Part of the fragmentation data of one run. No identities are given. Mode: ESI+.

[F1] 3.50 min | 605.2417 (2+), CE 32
# m/e  RA
129.1023  10000
84.0813  3545
147.0771  3479
260.1250  3389
195.0796  3027
596.7323  2627
458.2122  2491
668.2636  2465
596.2483  2280
540.1868  2258
548.2037  2158
212.1024  2089
828.1718  1929

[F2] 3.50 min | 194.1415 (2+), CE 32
# m/e  RA
112.1122  10000
192.1023  5469
146.0970  5146
135.0447  1821
147.9664  1777
84.0807  1375
120.0811  1111
84.9599  854
103.9396  765
165.9778  733
148.0766  657
147.0990  497
113.1156  479
179.9579  443
176.9853  438
192.1404  374
98.5939  340
149.0599  328
164.1060  302
58.0658  284
129.9570  268
235.0147  253
115.9405  249
161.9826  230
103.3341  203
302.7576  201
77.7806  201
87.9448  190

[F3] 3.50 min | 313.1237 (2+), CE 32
# m/e  RA
299.0620  10000
290.1214  2676
281.0516  2458
110.0713  2339
91.0545  1469
156.0483  1226
70.0652  1157
147.0775  1053
209.1038  933
149.0244  883
100.0221  870
283.0310  851
146.0276  847
130.0511  834
290.6232  823
297.0496  707
197.0745  698
355.1718  684
226.6178  645
281.6118  462
203.0893  444
84.0455  371
302.7745  355
284.1353  346
101.0709  334
243.0811  329
299.1412  327
192.0772  318
102.0554  317
88.0397  291
265.0218  289
181.1095  288
300.0634  285
225.0699  264
313.1226  253
217.0888  219

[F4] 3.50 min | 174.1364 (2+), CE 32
# m/e  RA
160.0143  10000
161.0106  1920
159.0139  983
115.0760  759
131.9827  704
145.9665  632
157.9980  627
84.9595  585
165.0076  570
117.9661  493
142.0037  492
100.9914  466
116.9668  452
146.9955  424
145.9982  417
177.9569  397
98.9586  387
130.9828  336
128.9858  307
81.9452  280
163.9779  276
83.9301  256
80.9452  251
127.9566  230
102.9482  229
176.0104  217
98.0971  203
159.9867  201
160.9833  199
144.9596  182
112.1130  180
129.1389  180
132.0815  175
159.9491  174
131.9544  170
118.9638  170

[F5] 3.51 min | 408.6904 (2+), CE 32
# m/e  RA
129.1024  10000
102.0550  7983
84.0445  6211
140.0708  6152
130.0502  5293
346.2076  4229
185.0922  4092
147.0764  4045
84.0809  3364
240.1353  2605
475.2497  2336
213.0862  2307
74.0600  2220
167.0826  2111
218.1139  2087
195.0774  1908
293.6431  1691
440.2133  1614
586.2781  1241
241.0802  1124
422.2068  1075
457.2386  1000
329.1805  994
324.1209  974
604.2913  948
150.0560  838
169.0618  824
259.0929  803
139.0864  793
294.1485  718
390.6809  714
342.1284  699
568.2670  671
458.2281  643
311.1701  598
168.0658  595

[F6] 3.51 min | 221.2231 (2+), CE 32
# m/e  RA
112.1123  10000
129.1380  4978
84.0807  3367
85.0761  2817
122.0578  2764
84.9598  2355
313.3085  2256
161.0128  1797
90.9770  1770
58.0654  1564
161.9613  1489
104.1067  1240
229.2371  1130
175.0855  1067
189.0073  1008
208.9799  967
221.2225  963
98.0951  828
190.9687  782
113.1154  748
131.6289  632
96.5971  545

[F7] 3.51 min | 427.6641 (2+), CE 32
# m/e  RA
427.6651  10000
419.1490  1627
236.1927  1418
84.0446  1329
235.1908  1309
405.1548  790
354.6326  766
405.6525  766
102.0545  746
397.1443  746
418.6579  735
84.0806  701
396.6400  684
419.6491  666
308.0548  634
383.1355  547
374.1323  524
165.1015  503
70.0652  481
101.0708  479
150.0550  453
290.0433  440
323.6174  431
363.6332  427
129.1029  407
288.0953  396
130.0517  388
482.1067  371
396.1503  355
88.6023  352
81.7802  325

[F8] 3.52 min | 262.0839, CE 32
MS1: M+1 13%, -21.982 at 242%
# m/e  RA
218.0943  10000
262.0838  1698
218.1318  202

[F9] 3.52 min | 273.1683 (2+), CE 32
# m/e  RA
86.0965  10000
185.1651  4114
204.1343  3813
315.1660  3782
129.1024  2771
72.0809  2499
432.2461  2334
84.0808  2281
130.0865  1952
258.8997  1886
333.1781  1862
147.1127  1599
202.9110  864
273.1714  748
186.1255  737
201.1243  583
316.1672  579
213.1627  526
433.2458  489
230.9100  354
186.1653  343
87.1004  328
187.1083  328
205.1361  303
101.1075  264
334.1795  262
229.1193  233
218.8682  229
240.8902  229
302.7869  225
102.0553  213
169.0614  197
130.1067  183
84.0443  177
187.0719  164
221.1129  153

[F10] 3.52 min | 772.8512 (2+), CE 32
# m/e  RA
772.8507  10000
230.1136  8330
1201.5465  6250
119.0817  4307
388.2197  3503
658.2984  3303
344.1591  2676
1315.5994  2401
195.0764  2216
1202.5258  1935
601.2820  1884
646.3169  1720
764.3326  1486
204.1331  1483
475.2550  1359
889.4022  1337
658.7948  1152
213.0883  1057
291.1668  1005
1316.5842  997
774.3775  963
212.1043  881
129.1027  877
327.1302  833
601.7766  809
265.0861  792
757.3430  789
763.8494  748
185.0930  742
157.0976  711
202.1197  676
1104.5011  670
147.1133  660
266.0795  650
428.1821  632
230.1631  603

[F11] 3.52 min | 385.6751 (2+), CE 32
# m/e  RA
158.0926  10000
183.1129  7932
175.1190  6931
116.0707  6098
70.0653  4508
112.0870  2311
115.0869  1613
72.0808  1475
368.1928  1475
113.0712  1125
211.1070  739
84.0453  692
297.1939  680
184.1142  672
257.1615  627
159.0952  570
325.1866  560
343.1949  522
60.0557  521
312.1075  521
130.0975  497
142.0981  396
501.2383  378
133.0969  360
276.1155  353
88.0389  344
183.0755  327
176.1218  320
362.6336  311
355.6396  304
155.1179  297
102.0547  291
196.0603  284
138.0906  257
96.2973  256
141.0657  253

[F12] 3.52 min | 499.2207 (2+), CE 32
# m/e  RA
200.1395  10000
86.0965  4204
770.3080  3865
156.0772  3359
88.0394  3289
110.0715  2732
183.1131  2098
155.1181  1876
228.1342  1843
244.0930  1449
771.3080  1121
527.2188  1115
267.1097  1052
442.1983  1042
133.0605  964
141.1025  921
249.0986  848
893.3709  756
70.0289  748
87.0555  726
395.1707  712
84.0448  695
201.1445  688
138.0908  623
482.1963  605
284.1319  594
129.0659  589
499.2201  583
266.1264  515
359.1169  503
227.0662  489
101.0708  488
638.2569  467
753.2753  420
198.0877  413
226.0837  410

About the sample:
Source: Homo sapiens
MS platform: Thermo Q Exactive HF-X Orbitrap
Birth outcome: Not-live birth
Clinical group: low semen quality
Material: seminal plasma
Sample: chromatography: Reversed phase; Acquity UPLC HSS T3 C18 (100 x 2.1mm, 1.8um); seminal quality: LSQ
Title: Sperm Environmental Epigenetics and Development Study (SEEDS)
